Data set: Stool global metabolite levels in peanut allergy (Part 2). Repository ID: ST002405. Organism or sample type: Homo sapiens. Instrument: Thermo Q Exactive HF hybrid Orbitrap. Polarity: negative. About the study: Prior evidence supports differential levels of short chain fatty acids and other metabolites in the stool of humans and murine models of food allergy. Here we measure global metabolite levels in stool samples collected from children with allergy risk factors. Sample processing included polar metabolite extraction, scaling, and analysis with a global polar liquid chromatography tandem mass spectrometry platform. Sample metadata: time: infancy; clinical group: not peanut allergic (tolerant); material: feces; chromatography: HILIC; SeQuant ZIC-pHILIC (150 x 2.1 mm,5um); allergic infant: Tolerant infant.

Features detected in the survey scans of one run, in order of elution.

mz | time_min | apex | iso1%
212.6432 | 3.12 | 1.0e5 | -
525.3796 | 3.12 | 9.7e4 | -
339.2289 | 3.12 | 8.6e4 | -
441.1590 | 3.12 | 8.4e4 | -
921.4836 | 3.12 | 8.3e4 | -
216.1440 | 3.12 | 5.0e4 | -
256.1408 | 3.14 | 2.8e5 | -
283.1462 | 3.14 | 2.7e5 | -
231.1599 | 3.14 | 2.1e5 | -
455.2477 | 3.14 | 1.9e5 | -
376.2237 | 3.14 | 1.7e5 | -
305.1760 | 3.14 | 1.6e5 | -
232.0770 | 3.14 | 1.5e5 | -
299.6383 | 3.14 | 1.4e5 | -
473.2770 | 3.14 | 1.1e5 | -
349.2021 | 3.14 | 1.1e5 | -
203.5878 | 3.14 | 8.7e4 | -
270.1385 | 3.14 | 8.4e4 | -
519.3321 | 3.14 | 8.2e4 | -
291.1605 | 3.14 | 7.6e4 | -
475.3064 | 3.14 | 7.3e4 | -
288.2015 | 3.14 | 6.7e4 | -
237.0800 | 3.17 | 1.9e5 | -
517.2834 | 3.17 | 1.1e5 | -
203.1360 | 3.17 | 1.0e5 | -
275.6957 | 3.17 | 1.0e5 | -
377.1802 | 3.17 | 9.9e4 | -
214.1022 | 3.17 | 9.5e4 | -
185.1114 | 3.17 | 9.0e4 | -
268.6699 | 3.17 | 7.6e4 | -
225.1493 | 3.20 | 3.3e5 | -
245.1359 | 3.20 | 2.5e5 | -
377.1967 | 3.20 | 1.6e5 | -
238.6588 | 3.20 | 1.1e5 | -
290.1357 | 3.20 | 1.1e5 | -
229.1046 | 3.20 | 1.0e5 | -
214.1447 | 3.20 | 9.4e4 | -
219.1042 | 3.20 | 9.1e4 | -
257.0851 | 3.20 | 9.1e4 | -
155.1072 | 3.20 | 8.3e4 | -
418.2132 | 3.20 | 5.9e4 | -
793.4369 | 3.20 | 5.6e4 | -
188.0960 | 3.23 | 2.4e5 | -
487.2365 | 3.23 | 2.1e5 | 39
368.1900 | 3.23 | 2.0e5 | -
270.1711 | 3.23 | 1.9e5 | -
342.2396 | 3.23 | 1.8e5 | -
285.1821 | 3.23 | 1.7e5 | -
366.1743 | 3.23 | 1.4e5 | -
283.1292 | 3.23 | 1.3e5 | -
165.0404 | 3.23 | 1.3e5 | -
569.3043 | 3.23 | 1.2e5 | -
205.6042 | 3.23 | 1.0e5 | -
471.2513 | 3.23 | 8.9e4 | -
208.1117 | 3.23 | 8.2e4 | -
393.1744 | 3.23 | 5.8e4 | -
245.9357 | 3.25 | 3.1e5 | -
387.1848 | 3.25 | 2.4e5 | -
246.6397 | 3.25 | 2.2e5 | -
391.1794 | 3.25 | 2.1e5 | -
304.1168 | 3.25 | 2.0e5 | -
427.2159 | 3.25 | 1.6e5 | -
274.6034 | 3.25 | 1.2e5 | -
209.0932 | 3.25 | 1.2e5 | -
277.1732 | 3.25 | 9.5e4 | -
312.1585 | 3.25 | 9.4e4 | -
416.1979 | 3.25 | 8.1e4 | -
305.1186 | 3.25 | 8.0e4 | -
433.2958 | 3.25 | 6.5e4 | -
495.3325 | 3.28 | 2.7e5 | -
211.1449 | 3.28 | 2.6e5 | -
213.1493 | 3.28 | 2.4e5 | -
497.3485 | 3.28 | 2.4e5 | -
237.1494 | 3.28 | 2.3e5 | -
431.2107 | 3.28 | 2.2e5 | -
261.1149 | 3.28 | 1.8e5 | -
260.1068 | 3.28 | 1.3e5 | -
226.1448 | 3.28 | 1.3e5 | -
227.9251 | 3.28 | 1.3e5 | -
531.3812 | 3.28 | 1.2e5 | -
232.1012 | 3.28 | 1.1e5 | -
401.1640 | 3.28 | 1.1e5 | -
274.6879 | 3.28 | 1.0e5 | -
241.1080 | 3.28 | 9.3e4 | -
225.6513 | 3.28 | 9.1e4 | -
437.1666 | 3.28 | 9.0e4 | -
445.2964 | 3.28 | 8.7e4 | -
464.3103 | 3.28 | 8.4e4 | -
261.1661 | 3.28 | 7.6e4 | -
111.0189 | 3.28 | 6.8e4 | -
199.0882 | 3.28 | 6.3e4 | -
403.2693 | 3.31 | 1.8e5 | -
369.2282 | 3.31 | 1.4e5 | -
262.6247 | 3.31 | 1.3e5 | -
425.2908 | 3.31 | 1.2e5 | -
537.3430 | 3.31 | 1.2e5 | -
238.0715 | 3.31 | 1.2e5 | -
259.6645 | 3.31 | 1.1e5 | -
325.2020 | 3.31 | 1.1e5 | -
541.3743 | 3.31 | 1.1e5 | -
395.2436 | 3.31 | 9.3e4 | -
206.6120 | 3.31 | 8.9e4 | -
430.2084 | 3.31 | 8.1e4 | -
281.1756 | 3.31 | 7.4e4 | -
187.0066 | 3.35 | 3.4e5 | -
225.0597 | 3.35 | 2.8e5 | -
374.1972 | 3.35 | 2.6e5 | -
512.2681 | 3.35 | 2.1e5 | -
259.1629 | 3.35 | 1.8e5 | -
553.2949 | 3.35 | 1.8e5 | -
255.1147 | 3.35 | 1.8e5 | -
291.1248 | 3.35 | 1.7e5 | -
298.2137 | 3.35 | 1.7e5 | -
106.0403 | 3.35 | 1.7e5 | -
316.6490 | 3.35 | 1.2e5 | -
258.1548 | 3.35 | 1.2e5 | -
301.1563 | 3.35 | 1.1e5 | -
371.2434 | 3.35 | 8.9e4 | -
198.1133 | 3.35 | 8.8e4 | -
463.3065 | 3.38 | 3.1e5 | -
222.0804 | 3.38 | 2.8e5 | -
245.1470 | 3.38 | 2.5e5 | -
255.0801 | 3.38 | 2.5e5 | -
327.2176 | 3.38 | 2.4e5 | -
493.3171 | 3.38 | 2.1e5 | -
539.3585 | 3.38 | 1.8e5 | -
461.2906 | 3.38 | 1.6e5 | -
479.3012 | 3.38 | 1.6e5 | -
480.2717 | 3.38 | 1.5e5 | -
271.1665 | 3.38 | 1.5e5 | -
363.2181 | 3.38 | 1.5e5 | -
207.6014 | 3.38 | 1.4e5 | -
321.1704 | 3.38 | 1.2e5 | -
293.0504 | 3.38 | 1.1e5 | -
264.1331 | 3.38 | 9.3e4 | -
234.1544 | 3.41 | 3.4e5 | -
164.9776 | 3.41 | 3.2e5 | -
240.1092 | 3.41 | 2.8e5 | -
467.2107 | 3.41 | 2.3e5 | -
238.1079 | 3.41 | 2.2e5 | -
223.1334 | 3.41 | 2.1e5 | -
302.1741 | 3.41 | 2.0e5 | -
283.1915 | 3.41 | 1.7e5 | -
443.2105 | 3.41 | 1.7e5 | -
455.2222 | 3.41 | 1.6e5 | -
248.0806 | 3.41 | 1.4e5 | -
282.1839 | 3.41 | 1.2e5 | -
269.1142 | 3.45 | 3.6e5 | -
241.1171 | 3.45 | 3.3e5 | 40
224.1416 | 3.45 | 2.5e5 | -
246.6561 | 3.45 | 2.0e5 | -
96.9568 | 3.45 | 1.7e5 | -
188.0960 | 3.48 | 2.9e5 | -
270.1836 | 3.48 | 2.9e5 | -
467.3014 | 3.48 | 2.4e5 | -
212.1235 | 3.51 | 3.4e5 | -
450.2970 | 3.51 | 2.1e5 | -
96.2326 | 3.51 | 1.6e5 | -
77.8351 | 3.51 | 1.3e5 | -
207.0677 | 3.54 | 2.5e5 | -
203.0833 | 3.54 | 2.4e5 | -
218.1231 | 3.54 | 2.2e5 | -
441.2853 | 3.54 | 2.2e5 | -
811.4480 | 3.54 | 2.1e5 | -
121.7929 | 3.54 | 2.1e5 | -
73.0283 | 3.54 | 2.1e5 | -
79.9545 | 3.54 | 2.1e5 | -
77.7786 | 3.54 | 2.0e5 | -
79.9553 | 3.54 | 2.0e5 | -
451.3043 | 3.54 | 2.0e5 | -
107.8864 | 3.54 | 2.0e5 | -
326.1380 | 3.54 | 1.9e5 | -
212.5937 | 3.54 | 1.9e5 | -
70.6998 | 3.54 | 1.9e5 | -
107.8833 | 3.54 | 1.8e5 | -
86.3686 | 3.54 | 1.6e5 | -
77.9469 | 3.54 | 1.6e5 | -
511.3280 | 3.54 | 1.3e5 | -
76.8012 | 3.54 | 1.3e5 | -
407.4252 | 3.57 | 2.5e5 | -
196.4048 | 3.57 | 2.3e5 | -
221.1467 | 3.57 | 2.1e5 | -
471.7437 | 3.57 | 1.9e5 | -
334.1773 | 3.57 | 1.4e5 | -
260.0542 | 3.57 | 1.4e5 | -
77.8127 | 3.57 | 1.3e5 | -
77.8464 | 3.57 | 1.3e5 | -
558.2687 | 3.57 | 1.3e5 | -
314.1606 | 3.61 | 3.4e5 | -
96.2308 | 3.61 | 2.5e5 | -
77.9482 | 3.61 | 2.0e5 | -
70.7018 | 3.61 | 1.2e5 | -
183.7601 | 3.64 | 3.0e5 | -
785.3071 | 3.64 | 2.7e5 | 70
112.9413 | 3.64 | 2.7e5 | -
107.8871 | 3.64 | 2.3e5 | -
86.3698 | 3.64 | 1.8e5 | -
112.7001 | 3.67 | 3.3e5 | -
341.1715 | 3.67 | 2.4e5 | -
204.0697 | 3.67 | 2.3e5 | -
215.7766 | 3.67 | 2.1e5 | -
185.0833 | 3.67 | 2.0e5 | -
573.7749 | 3.67 | 1.7e5 | -
68.9842 | 3.67 | 1.5e5 | -
69.0049 | 3.67 | 9.1e4 | -
467.3381 | 3.71 | 2.9e5 | -
143.1070 | 3.71 | 1.8e5 | -
250.1083 | 3.71 | 1.5e5 | -
88.0391 | 3.71 | 1.4e5 | -
199.1083 | 3.74 | 2.2e5 | -
131.0430 | 3.74 | 1.4e5 | -
164.0348 | 3.74 | 1.4e5 | -
130.0864 | 3.74 | 1.1e5 | -
183.1021 | 3.74 | 5.1e4 | -
654.2996 | 3.77 | 2.9e5 | 58
553.2706 | 3.77 | 1.9e5 | -
149.0603 | 3.77 | 1.9e5 | -
521.2336 | 3.77 | 1.4e5 | -
171.1385 | 3.77 | 1.3e5 | -
216.1241 | 3.77 | 1.3e5 | -
210.1255 | 3.77 | 1.1e5 | -
202.1079 | 3.77 | 1.0e5 | -
196.1099 | 3.77 | 1.0e5 | -
210.0260 | 3.77 | 4.7e4 | -
196.0610 | 3.77 | 4.5e4 | -
269.0454 | 3.80 | 3.1e5 | -
461.1850 | 3.80 | 1.2e5 | -
459.1695 | 3.80 | 9.7e4 | -
371.2303 | 3.80 | 9.3e4 | -
335.6500 | 3.83 | 1.3e5 | -
113.0598 | 3.83 | 1.3e5 | -
198.0766 | 3.83 | 1.1e5 | -
86.0236 | 3.83 | 7.6e4 | -
259.1089 | 3.83 | 7.6e4 | -
92.0205 | 3.83 | 7.1e4 | -
220.1786 | 3.86 | 1.5e5 | -
116.0708 | 3.86 | 8.6e4 | -
289.1405 | 3.86 | 7.3e4 | -
240.0565 | 3.86 | 6.6e4 | -
196.5952 | 3.86 | 6.4e4 | -
143.1070 | 3.89 | 1.9e5 | -
131.0973 | 3.89 | 1.4e5 | -
244.1186 | 3.89 | 1.2e5 | -
262.0599 | 3.89 | 1.2e5 | -
241.0997 | 3.89 | 1.2e5 | -
127.0757 | 3.89 | 1.0e5 | -
151.0394 | 3.89 | 1.0e5 | -
254.1033 | 3.89 | 9.0e4 | -
276.6377 | 3.89 | 8.9e4 | -
573.2161 | 3.89 | 8.6e4 | -
111.0190 | 3.89 | 8.1e4 | -
184.0974 | 3.89 | 6.1e4 | -
171.1537 | 3.89 | 5.7e4 | -
497.3119 | 3.89 | 5.6e4 | -
233.5584 | 3.89 | 5.3e4 | -
243.1826 | 3.89 | 4.9e4 | -
100.9843 | 3.92 | 2.0e5 | -
237.0878 | 3.92 | 1.2e5 | -
147.0114 | 3.92 | 8.6e4 | -
165.0926 | 3.92 | 6.6e4 | -
256.2360 | 3.92 | 6.0e4 | -
127.0505 | 3.92 | 6.0e4 | -
186.0768 | 3.92 | 5.7e4 | -
206.1231 | 3.92 | 5.5e4 | -
321.1455 | 3.94 | 3.3e5 | -
453.3221 | 3.94 | 1.2e5 | -
165.0938 | 3.94 | 9.5e4 | -
144.0448 | 3.94 | 8.9e4 | -
165.0164 | 3.94 | 8.4e4 | -
488.2404 | 3.94 | 8.4e4 | -
655.3055 | 3.94 | 8.1e4 | -
114.9354 | 3.94 | 8.1e4 | -
147.0443 | 3.94 | 7.5e4 | -
147.0655 | 3.94 | 6.7e4 | -
555.2869 | 3.94 | 6.4e4 | -
171.0726 | 3.94 | 5.0e4 | -
287.1244 | 3.94 | 4.8e4 | -
149.0803 | 3.94 | 4.8e4 | -
138.0552 | 3.97 | 7.0e4 | -
263.0675 | 3.97 | 7.0e4 | -
811.4470 | 3.97 | 6.8e4 | -
261.1244 | 3.97 | 6.6e4 | -
114.0551 | 3.97 | 5.3e4 | -
151.9969 | 3.97 | 4.9e4 | -
121.7887 | 3.97 | 4.7e4 | -
107.8820 | 3.97 | 4.6e4 | -
129.0550 | 4.00 | 1.1e5 | -
92.0207 | 4.00 | 8.8e4 | -
97.0284 | 4.00 | 5.7e4 | -
241.1192 | 4.03 | 2.5e5 | -
133.0320 | 4.03 | 1.5e5 | -
537.7638 | 4.03 | 8.4e4 | -
244.1178 | 4.03 | 8.0e4 | -
103.0642 | 4.03 | 6.0e4 | -
221.5849 | 4.05 | 1.2e5 | -
109.0398 | 4.05 | 8.4e4 | -
235.1700 | 4.05 | 7.1e4 | -
435.8646 | 4.05 | 6.5e4 | -
184.1100 | 4.05 | 5.9e4 | -
249.1104 | 4.05 | 5.7e4 | -
633.2956 | 4.05 | 5.4e4 | -
129.0913 | 4.05 | 4.4e4 | -
130.0866 | 4.08 | 1.1e5 | -
111.0190 | 4.08 | 6.8e4 | -
230.1032 | 4.08 | 5.9e4 | -
187.0606 | 4.08 | 5.7e4 | -
189.0763 | 4.11 | 1.0e5 | -
100.8190 | 4.11 | 8.3e4 | -
227.9432 | 4.11 | 7.4e4 | -
88.0393 | 4.11 | 7.2e4 | -
151.0395 | 4.11 | 6.1e4 | -
504.1645 | 4.11 | 5.5e4 | -
216.0872 | 4.11 | 5.0e4 | -
100.9847 | 4.14 | 2.2e5 | -
121.0285 | 4.14 | 1.9e5 | -
219.1310 | 4.14 | 5.4e4 | -
261.5637 | 4.16 | 2.7e5 | -
133.0321 | 4.16 | 1.9e5 | -
135.0722 | 4.16 | 1.2e5 | -
91.0697 | 4.16 | 1.1e5 | -
483.3324 | 4.16 | 1.0e5 | -
195.0522 | 4.16 | 9.9e4 | -
320.1331 | 4.16 | 5.8e4 | -
164.0857 | 4.16 | 5.4e4 | -
93.0335 | 4.19 | 2.4e5 | -
132.0740 | 4.19 | 2.2e5 | -
87.0439 | 4.19 | 1.7e5 | -
196.0445 | 4.19 | 1.0e5 | -
98.0237 | 4.19 | 1.0e5 | -
226.3186 | 4.19 | 7.5e4 | -
239.1034 | 4.19 | 7.5e4 | -
127.0757 | 4.19 | 7.4e4 | -
96.9687 | 4.19 | 5.8e4 | -
178.0503 | 4.22 | 1.6e5 | -
147.0657 | 4.22 | 6.7e4 | -
109.0286 | 4.22 | 6.2e4 | -
261.0883 | 4.22 | 5.1e4 | -
227.2010 | 4.22 | 4.4e4 | -
180.0154 | 4.24 | 1.5e5 | -
101.0701 | 4.24 | 8.4e4 | -
182.0819 | 4.24 | 5.7e4 | -
146.0241 | 4.24 | 5.5e4 | -
86.3683 | 4.24 | 5.0e4 | -
283.2640 | 4.27 | 1.6e5 | -
100.8190 | 4.27 | 1.2e5 | -
293.1509 | 4.27 | 1.2e5 | -
91.0384 | 4.27 | 1.2e5 | -
239.0489 | 4.27 | 1.1e5 | -
229.1191 | 4.27 | 1.1e5 | -
183.4254 | 4.27 | 1.0e5 | -
236.0981 | 4.27 | 1.0e5 | -
179.0555 | 4.27 | 9.2e4 | -
228.1094 | 4.27 | 8.4e4 | -
171.1022 | 4.27 | 8.2e4 | -
144.0448 | 4.27 | 7.1e4 | -
227.1920 | 4.30 | 3.5e5 | -
215.1399 | 4.30 | 2.2e5 | -
262.5715 | 4.30 | 1.7e5 | -
191.0572 | 4.30 | 1.2e5 | -
193.0536 | 4.30 | 1.1e5 | -
91.0702 | 4.30 | 1.1e5 | -
290.1245 | 4.30 | 1.0e5 | -
262.0600 | 4.30 | 9.4e4 | -
116.0708 | 4.30 | 9.3e4 | -
295.1114 | 4.30 | 8.4e4 | -
331.1511 | 4.30 | 6.2e4 | -
74.9896 | 4.30 | 6.0e4 | -
229.0711 | 4.30 | 5.2e4 | -
157.1227 | 4.32 | 1.7e5 | -
257.1141 | 4.32 | 1.2e5 | -
135.0732 | 4.32 | 1.2e5 | -
138.0553 | 4.32 | 9.1e4 | -
254.1509 | 4.32 | 8.8e4 | -
192.0497 | 4.32 | 7.9e4 | -
132.0481 | 4.32 | 6.2e4 | -
143.0706 | 4.32 | 5.3e4 | -
121.7911 | 4.32 | 4.9e4 | -
319.1298 | 4.35 | 2.6e5 | -
103.0640 | 4.35 | 2.1e5 | -
275.1038 | 4.35 | 1.3e5 | -
98.0237 | 4.35 | 1.2e5 | -
162.0882 | 4.35 | 1.1e5 | -
161.0813 | 4.35 | 1.0e5 | -
111.0191 | 4.35 | 1.0e5 | -
162.0191 | 4.35 | 7.4e4 | -
198.0774 | 4.35 | 6.7e4 | -
189.0382 | 4.35 | 5.8e4 | -
435.8642 | 4.35 | 5.7e4 | -
148.0396 | 4.35 | 5.5e4 | -
311.2340 | 4.38 | 2.1e5 | -
143.1071 | 4.38 | 1.8e5 | -
91.0384 | 4.38 | 1.2e5 | -
314.1608 | 4.38 | 1.1e5 | -
285.1537 | 4.38 | 8.1e4 | -
181.0499 | 4.38 | 6.3e4 | -
197.0927 | 4.38 | 6.0e4 | -
93.0176 | 4.38 | 5.8e4 | -
347.1462 | 4.38 | 5.3e4 | -
80.9640 | 4.38 | 5.0e4 | -
156.5762 | 4.41 | 2.3e5 | -
